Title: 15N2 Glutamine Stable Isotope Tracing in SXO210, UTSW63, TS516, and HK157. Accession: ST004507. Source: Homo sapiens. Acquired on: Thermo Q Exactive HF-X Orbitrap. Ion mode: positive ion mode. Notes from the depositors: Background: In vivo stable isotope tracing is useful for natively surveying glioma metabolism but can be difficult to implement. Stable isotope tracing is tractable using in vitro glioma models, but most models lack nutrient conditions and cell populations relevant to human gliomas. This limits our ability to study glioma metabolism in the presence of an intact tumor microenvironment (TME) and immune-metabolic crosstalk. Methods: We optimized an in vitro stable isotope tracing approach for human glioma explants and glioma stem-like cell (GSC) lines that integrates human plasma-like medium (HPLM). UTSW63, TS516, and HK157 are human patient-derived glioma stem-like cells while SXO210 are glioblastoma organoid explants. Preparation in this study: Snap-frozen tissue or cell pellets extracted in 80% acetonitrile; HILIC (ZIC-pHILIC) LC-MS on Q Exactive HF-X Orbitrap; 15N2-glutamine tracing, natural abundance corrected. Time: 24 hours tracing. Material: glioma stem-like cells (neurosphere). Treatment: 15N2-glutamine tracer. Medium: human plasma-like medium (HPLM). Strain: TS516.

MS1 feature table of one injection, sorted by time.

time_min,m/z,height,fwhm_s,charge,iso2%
5.37,306.973,2.2e4,16,-,-
5.39,87.044,1.1e5,11,-,-
5.39,117.138,4.6e4,8,-,-
5.39,164.091,4.2e4,14,-,-
5.39,76.075,4.0e4,15,-,-
5.39,144.929,3.9e4,8,-,-
5.39,139.111,3.6e4,6,-,-
5.41,127.072,8.7e4,6,-,-
5.41,101.107,6.0e4,8,-,-
5.41,72.081,5.3e4,15,-,-
5.41,157.097,3.6e4,15,-,-
5.41,244.932,3.4e4,13,-,-
5.41,204.044,2.8e4,41,-,-
5.41,157.137,2.8e4,9,-,-
5.41,170.123,2.4e4,8,-,-
5.41,297.007,2.2e4,13,-,-
5.41,282.887,2.1e4,7,-,-
5.43,129.065,8.9e4,7,-,-
5.43,165.086,7.4e4,9,-,-
5.43,213.122,6.3e4,27,-,-
5.43,282.838,4.9e4,34,-,-
5.43,146.081,3.6e4,11,-,-
5.43,134.081,3.6e4,7,-,-
5.43,213.159,3.4e4,19,-,-
5.47,166.054,3.6e4,6,-,-
5.47,93.021,2.3e4,12,-,-
5.47,96.080,2.3e4,23,-,-
5.49,226.023,2.2e5,9,1,-
5.49,125.107,1.2e5,30,-,-
5.49,88.021,6.1e4,7,-,-
5.49,266.016,3.9e4,8,-,-
5.49,262.163,2.6e4,11,-,-
5.49,331.987,2.4e4,7,-,-
5.49,170.115,2.4e4,11,-,-
5.51,134.027,8.2e4,7,-,-
5.51,131.049,6.3e4,7,-,-
5.51,355.068,5.0e4,56,-,-
5.51,308.026,3.1e4,7,-,-
5.51,322.076,2.5e4,11,-,-
5.51,207.158,2.1e4,6,-,-
